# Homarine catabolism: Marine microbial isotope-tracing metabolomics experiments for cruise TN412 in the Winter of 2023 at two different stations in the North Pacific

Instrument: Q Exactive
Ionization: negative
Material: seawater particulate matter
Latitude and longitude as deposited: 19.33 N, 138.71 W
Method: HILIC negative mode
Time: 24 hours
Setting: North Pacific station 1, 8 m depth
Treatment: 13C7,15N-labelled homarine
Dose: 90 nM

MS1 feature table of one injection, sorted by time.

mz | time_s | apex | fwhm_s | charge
286.731 | 575 | 1.0e5 | 16 | -
393.913 | 576 | 7.3e4 | 8 | -
360.872 | 576 | 5.9e4 | 5 | -
61.027 | 577 | 9.8e4 | 10 | -
116.958 | 577 | 6.8e4 | 10 | -
184.007 | 577 | 6.5e4 | 7 | -
300.684 | 578 | 5.1e4 | 5 | -
290.007 | 578 | 1.9e5 | 32 | -
267.920 | 578 | 1.1e5 | 14 | -
354.878 | 578 | 5.1e4 | 9 | -
207.899 | 579 | 7.6e4 | 12 | -
332.860 | 579 | 6.4e4 | 14 | -
276.821 | 580 | 1.1e5 | 17 | -
296.688 | 581 | 1.1e5 | 23 | -
98.024 | 581 | 7.5e4 | 35 | -
278.716 | 582 | 7.8e4 | 21 | -
169.849 | 582 | 7.0e4 | 11 | -
265.922 | 583 | 2.0e5 | 16 | -
61.998 | 583 | 1.4e5 | 61 | -
80.902 | 583 | 1.1e5 | 19 | -
376.867 | 583 | 1.0e5 | 19 | -
378.729 | 583 | 8.5e4 | 8 | -
181.842 | 583 | 7.5e4 | 26 | -
143.920 | 583 | 7.1e4 | 16 | -
292.005 | 584 | 1.9e5 | 32 | -
214.080 | 584 | 1.7e5 | 47 | -
371.775 | 584 | 1.0e5 | 13 | -
78.905 | 584 | 9.6e4 | 18 | -
78.931 | 584 | 6.0e4 | 13 | -
155.001 | 585 | 1.8e5 | 11 | -
274.823 | 585 | 1.2e5 | 16 | -
374.869 | 585 | 1.2e5 | 15 | -
375.771 | 585 | 8.9e4 | 12 | -
96.969 | 585 | 6.9e4 | 19 | -
226.987 | 585 | 6.0e4 | 27 | -
179.867 | 586 | 1.8e5 | 15 | -
392.820 | 586 | 1.0e5 | 23 | -
263.924 | 586 | 9.5e4 | 14 | -
175.871 | 587 | 1.9e5 | 16 | -
91.021 | 587 | 1.9e5 | 153 | -
61.004 | 587 | 1.1e5 | 19 | -
264.737 | 588 | 1.3e5 | 20 | -
78.930 | 588 | 8.9e4 | 20 | -
129.091 | 588 | 8.1e4 | 51 | -
87.044 | 589 | 2.3e5 | 120 | -
61.017 | 589 | 1.1e5 | 6 | -
373.773 | 590 | 1.2e5 | 12 | -
298.686 | 590 | 1.0e5 | 26 | -
179.844 | 590 | 8.9e4 | 19 | -
300.684 | 590 | 5.9e4 | 13 | -
107.035 | 591 | 1.8e5 | 5 | -
262.739 | 591 | 1.4e5 | 14 | -
61.036 | 591 | 1.0e5 | 24 | -
198.799 | 591 | 1.0e5 | 28 | -
200.797 | 591 | 7.1e4 | 9 | -
220.894 | 592 | 1.4e5 | 14 | -
61.027 | 592 | 1.1e5 | 22 | -
393.913 | 593 | 6.0e4 | 11 | -
80.930 | 593 | 5.8e4 | 10 | -
215.068 | 593 | 5.3e4 | 5 | -
169.849 | 594 | 7.8e4 | 17 | -
207.899 | 594 | 6.0e4 | 6 | -
115.075 | 595 | 2.3e5 | 230 | -
205.901 | 595 | 1.2e5 | 24 | -
203.903 | 595 | 7.0e4 | 10 | -
129.055 | 595 | 4.8e4 | 11 | -
141.922 | 595 | 4.0e4 | 5 | -
216.898 | 596 | 1.2e5 | 29 | -
284.733 | 596 | 9.3e4 | 18 | -
358.874 | 597 | 1.7e5 | 11 | -
356.876 | 598 | 1.6e5 | 11 | -
354.878 | 598 | 7.1e4 | 7 | -
140.071 | 598 | 3.4e4 | 10 | -
360.872 | 599 | 6.8e4 | 7 | -
138.019 | 600 | 6.5e4 | 13 | -
171.138 | 600 | 4.8e4 | 10 | -
122.966 | 601 | 6.0e4 | 7 | -
256.236 | 601 | 5.5e4 | 36 | -
222.817 | 601 | 5.4e4 | 10 | -
114.935 | 601 | 3.9e4 | 11 | -
120.908 | 602 | 9.2e4 | 18 | -
94.992 | 602 | 9.1e4 | 48 | -
267.963 | 602 | 6.2e4 | 15 | -
269.961 | 602 | 6.0e4 | 16 | -
167.851 | 602 | 5.2e4 | 20 | -
135.035 | 602 | 2.3e4 | 8 | -
118.910 | 603 | 7.5e4 | 20 | -
171.066 | 604 | 1.0e5 | 11 | -
164.898 | 604 | 4.2e4 | 15 | -
146.024 | 604 | 4.1e4 | 8 | -
157.012 | 604 | 4.0e4 | 9 | -
226.873 | 604 | 3.7e4 | 8 | -
105.018 | 604 | 2.8e4 | 7 | -
332.859 | 605 | 3.5e4 | 8 | -
163.896 | 606 | 8.2e4 | 22 | -
168.049 | 606 | 7.9e4 | 28 | -
212.018 | 606 | 4.4e4 | 36 | -
283.638 | 606 | 4.1e4 | 49 | -
239.140 | 606 | 3.8e4 | 13 | -
262.123 | 606 | 3.0e4 | 7 | -
166.957 | 607 | 6.0e4 | 9 | -
333.020 | 607 | 5.3e4 | 8 | -
179.034 | 607 | 5.2e4 | 12 | -
312.012 | 607 | 3.8e4 | 7 | -
112.984 | 607 | 3.1e4 | 9 | -
337.907 | 607 | 8.7e4 | 20 | -
107.035 | 607 | 8.3e4 | 21 | -
65.013 | 607 | 8.1e4 | 16 | -
109.040 | 607 | 6.7e4 | 7 | -
61.005 | 607 | 6.0e4 | 15 | -
224.875 | 607 | 5.0e4 | 9 | -
253.093 | 608 | 1.4e5 | 10 | -
228.932 | 608 | 5.0e4 | 11 | -
235.121 | 608 | 4.2e4 | 8 | -
116.959 | 608 | 2.8e4 | 12 | -
61.017 | 609 | 1.0e5 | 13 | -
162.959 | 609 | 9.7e4 | 13 | -
206.047 | 609 | 6.8e4 | 18 | -
188.939 | 609 | 6.4e4 | 16 | -
335.018 | 609 | 4.5e4 | 10 | -
272.019 | 609 | 4.5e4 | 11 | -
222.915 | 609 | 4.4e4 | 12 | -
194.906 | 610 | 3.7e4 | 22 | -
275.075 | 610 | 3.2e4 | 8 | -
145.051 | 610 | 3.1e4 | 9 | -
172.957 | 611 | 1.3e5 | 15 | -
122.967 | 611 | 8.1e4 | 13 | -
154.947 | 611 | 6.4e4 | 15 | -
80.011 | 611 | 5.1e4 | 22 | -
116.928 | 612 | 1.9e5 | 28 | -
165.894 | 612 | 7.8e4 | 22 | -
156.942 | 612 | 6.8e4 | 16 | -
204.913 | 612 | 5.1e4 | 14 | -
115.003 | 612 | 4.2e4 | 24 | -
260.981 | 613 | 1.1e5 | 14 | -
151.039 | 613 | 3.0e4 | 9 | -
93.017 | 613 | 2.7e4 | 11 | -
117.928 | 613 | 2.6e4 | 9 | -
250.037 | 614 | 2.8e4 | 4 | -
258.983 | 615 | 1.2e5 | 16 | -
165.019 | 615 | 7.8e4 | 27 | -
61.027 | 615 | 5.3e4 | 15 | -
123.901 | 615 | 4.3e4 | 16 | -
157.050 | 615 | 4.1e4 | 19 | -
283.630 | 615 | 3.7e4 | 30 | -
114.935 | 615 | 3.1e4 | 11 | -
154.086 | 615 | 2.0e4 | 8 | -
71.013 | 616 | 4.2e4 | 23 | -
228.070 | 616 | 3.4e4 | 10 | -
199.170 | 616 | 3.3e4 | 14 | -
93.044 | 616 | 3.3e4 | 8 | -
96.969 | 617 | 2.1e5 | 5 | -
135.970 | 617 | 3.5e4 | 35 | -
146.024 | 617 | 3.3e4 | 41 | -
180.926 | 617 | 3.1e4 | 5 | -
117.018 | 617 | 3.0e4 | 13 | -
224.013 | 618 | 5.7e4 | 7 | -
212.876 | 618 | 2.6e4 | 7 | -
214.081 | 619 | 1.3e5 | 17 | -
215.033 | 621 | 1.9e5 | 12 | -
217.030 | 621 | 7.4e4 | 9 | -
132.056 | 622 | 5.6e4 | 20 | -
161.045 | 622 | 4.6e4 | 21 | -
132.899 | 622 | 4.0e4 | 25 | -
108.936 | 622 | 3.1e4 | 5 | -
163.061 | 622 | 3.0e4 | 8 | -
118.040 | 622 | 2.8e4 | 5 | -
171.138 | 623 | 3.3e4 | 15 | -
242.104 | 624 | 5.8e4 | 19 | -
328.169 | 624 | 5.8e4 | 15 | -
268.977 | 624 | 4.1e4 | 11 | -
121.943 | 624 | 3.3e4 | 11 | -
212.960 | 624 | 2.7e4 | 6 | -
237.124 | 625 | 1.6e5 | 25 | -
119.946 | 625 | 1.1e5 | 12 | -
197.808 | 625 | 9.5e4 | 6 | -
135.894 | 625 | 7.5e4 | 35 | -
195.811 | 625 | 6.7e4 | 8 | -
155.910 | 625 | 6.6e4 | 16 | -
74.961 | 625 | 6.5e4 | 19 | -
268.802 | 625 | 5.2e4 | 15 | -
140.071 | 625 | 5.1e4 | 8 | -
160.842 | 625 | 5.1e4 | 9 | -
157.011 | 625 | 4.1e4 | 5 | -
270.799 | 625 | 4.0e4 | 16 | -
293.177 | 625 | 3.2e4 | 19 | -
266.979 | 625 | 3.2e4 | 7 | -
76.958 | 625 | 2.8e4 | 20 | -
196.834 | 625 | 2.4e4 | 13 | -
136.891 | 626 | 2.1e5 | 33 | -
132.029 | 626 | 1.3e5 | 10 | -
162.842 | 626 | 5.5e4 | 17 | -
218.896 | 626 | 4.7e4 | 13 | -
172.948 | 626 | 4.5e4 | 12 | -
118.890 | 626 | 4.0e4 | 11 | -
232.925 | 626 | 3.9e4 | 23 | -
151.039 | 626 | 3.7e4 | 11 | -
79.956 | 626 | 3.4e4 | 18 | -
99.044 | 626 | 2.5e4 | 12 | -
220.894 | 626 | 2.3e4 | 8 | -
